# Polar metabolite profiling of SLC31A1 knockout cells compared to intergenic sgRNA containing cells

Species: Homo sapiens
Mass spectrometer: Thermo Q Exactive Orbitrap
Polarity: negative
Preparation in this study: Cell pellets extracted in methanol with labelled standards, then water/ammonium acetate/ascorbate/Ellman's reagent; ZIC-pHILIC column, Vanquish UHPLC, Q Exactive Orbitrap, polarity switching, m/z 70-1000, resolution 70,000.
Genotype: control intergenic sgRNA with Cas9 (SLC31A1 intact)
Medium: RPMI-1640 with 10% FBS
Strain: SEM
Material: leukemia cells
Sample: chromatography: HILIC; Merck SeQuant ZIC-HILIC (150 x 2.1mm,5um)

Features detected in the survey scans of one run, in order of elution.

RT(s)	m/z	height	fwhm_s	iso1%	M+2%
530	305.051	3.1e5	10	-	-
530	351.074	2.3e5	9	-	-
530	409.099	2.3e5	17	-	-
530	197.999	1.8e5	10	-	-
530	379.088	1.8e5	23	-	-
530	341.036	1.5e5	9	-	-
530	281.051	1.2e5	13	-	-
530	399.078	1.2e5	6	-	-
530	143.035	1.0e5	14	-	-
530	98.025	9.4e4	21	-	-
530	203.056	9.2e4	7	-	-
530	90.971	9.2e4	13	-	-
531	213.040	1.8e5	13	-	-
531	359.047	1.7e5	5	-	-
531	116.928	1.3e5	9	-	-
531	280.028	1.2e5	8	-	-
531	395.063	1.2e5	9	-	-
531	231.015	9.3e4	7	-	-
532	154.062	7.6e5	10	-	-
532	346.992	6.2e5	7	-	-
532	123.061	5.3e5	10	-	-
532	197.977	4.7e5	17	-	-
532	380.088	2.8e5	6	-	-
532	193.014	2.6e5	12	-	-
532	153.990	2.0e5	15	-	-
532	345.995	1.6e5	12	-	-
532	382.088	1.4e5	8	-	-
532	424.969	1.3e5	5	-	-
532	389.073	1.2e5	25	-	-
532	154.048	1.0e5	20	-	-
532	198.003	1.0e5	17	-	-
532	114.056	9.8e4	8	-	-
532	311.041	9.4e4	7	-	-
533	237.062	1.3e6	17	11	-
533	179.020	9.3e5	17	-	-
533	411.095	6.1e5	8	-	-
533	256.095	5.0e5	9	-	-
533	391.088	4.9e5	10	24	-
533	439.148	3.5e5	10	-	-
533	299.880	3.1e5	29	-	-
533	198.061	2.6e5	43	-	-
533	149.025	2.5e5	7	-	-
533	410.099	1.9e5	9	-	-
533	242.080	1.8e5	8	-	-
533	139.051	1.5e5	8	-	-
533	137.024	1.3e5	25	-	-
533	405.096	1.3e5	5	-	-
533	162.070	1.0e5	6	-	-
534	171.006	1.2e6	10	-	-
534	318.096	6.7e5	9	-	-
534	329.073	3.9e5	21	-	-
534	197.022	3.2e5	10	-	-
534	123.902	2.7e5	46	-	-
534	223.046	1.6e5	29	-	-
534	407.083	1.4e5	14	-	-
534	351.055	1.3e5	7	-	-
534	157.087	1.1e5	10	-	-
534	226.048	1.1e5	8	-	-
534	233.155	1.0e5	15	-	-
535	371.019	1.5e6	18	17	-
535	166.054	8.1e5	22	-	-
535	75.008	7.8e5	5	-	-
535	352.057	5.9e5	17	-	-
535	345.068	4.2e5	20	-	-
535	334.059	4.0e5	21	-	-
535	152.035	1.6e5	29	-	-
535	142.014	1.2e5	28	-	-
537	196.025	1.1e6	9	17	-
537	117.019	6.1e5	31	-	-
537	368.088	4.4e5	12	-	-
537	422.143	4.2e5	9	-	-
537	199.170	1.6e5	17	-	-
537	198.064	1.4e5	9	-	-
537	397.079	1.2e5	8	-	-
537	87.045	1.2e5	14	-	-
538	664.119	7.1e5	10	22	-
538	519.103	4.0e5	14	36	-
538	343.034	1.8e5	17	-	-
538	120.999	1.3e5	22	-	-
538	259.978	1.2e5	28	-	-
538	166.014	1.1e5	32	-	-
539	187.022	6.3e5	18	-	-
539	354.057	2.8e5	16	-	-
539	101.004	2.5e5	12	-	-
539	275.092	1.6e5	36	-	-
540	355.034	1.2e6	8	-	-
540	85.029	5.2e5	5	-	-
540	84.770	4.0e5	12	-	-
540	376.128	2.4e5	13	-	-
540	206.997	2.2e5	9	-	-
540	129.022	1.7e5	9	-	-
540	417.051	1.7e5	15	-	-
540	145.051	1.4e5	31	-	-
540	264.965	1.4e5	13	-	-
540	371.030	1.3e5	17	-	-
540	143.071	1.1e5	99	-	-
540	100.986	9.0e4	15	-	-
541	451.021	1.2e6	10	20	-
541	334.076	1.1e6	66	-	-
541	75.009	1.1e6	9	-	-
